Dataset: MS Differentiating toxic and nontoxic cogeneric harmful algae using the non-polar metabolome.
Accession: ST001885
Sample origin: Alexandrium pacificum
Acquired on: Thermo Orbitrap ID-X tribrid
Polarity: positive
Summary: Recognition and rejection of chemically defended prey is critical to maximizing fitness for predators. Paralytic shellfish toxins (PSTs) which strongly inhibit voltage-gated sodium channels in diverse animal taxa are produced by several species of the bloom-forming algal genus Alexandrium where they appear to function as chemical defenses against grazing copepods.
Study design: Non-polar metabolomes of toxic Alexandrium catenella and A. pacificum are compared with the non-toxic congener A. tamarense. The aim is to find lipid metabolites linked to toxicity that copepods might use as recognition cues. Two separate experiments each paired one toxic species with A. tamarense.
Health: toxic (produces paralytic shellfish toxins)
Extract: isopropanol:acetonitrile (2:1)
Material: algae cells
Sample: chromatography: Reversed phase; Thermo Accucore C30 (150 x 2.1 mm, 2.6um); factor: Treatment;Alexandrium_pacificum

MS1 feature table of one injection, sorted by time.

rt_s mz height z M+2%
142 510.488 1.3e6 1 -
142 880.612 9.3e5 1 -
142 524.504 8.3e5 1 -
142 758.562 6.6e5 - -
142 538.483 4.7e5 - -
142 612.520 4.2e5 - -
143 496.421 1.4e6 1 -
143 836.586 7.7e5 1 -
143 714.536 6.6e5 1 -
143 792.560 6.2e5 1 -
143 440.410 5.9e5 - -
143 966.703 5.8e5 - -
143 828.605 4.2e5 1 -
143 598.504 3.9e5 - -
143 714.605 9.1e5 - -
143 748.534 5.7e5 1 -
144 374.307 1.6e6 1 -
144 423.383 9.6e5 1 -
144 670.510 7.7e5 1 -
144 453.394 7.5e5 1 -
144 452.395 7.2e5 - -
144 775.471 6.4e5 - -
144 403.318 6.0e5 - -
144 501.376 5.3e5 - -
144 693.434 4.4e5 - -
144 415.237 4.4e5 - -
144 904.599 3.8e5 - -
144 685.578 3.0e6 - -
144 683.543 1.7e6 1 -
144 475.376 1.2e6 1 -
144 340.394 9.8e5 1 -
144 1360.071 9.6e5 1 35
144 348.311 9.5e5 1 -
144 433.329 9.5e5 1 -
144 896.555 9.1e5 1 -
144 457.350 8.4e5 - -
144 411.347 6.6e5 - -
144 846.573 6.3e5 1 -
144 445.365 6.1e5 - -
144 731.445 5.3e5 - -
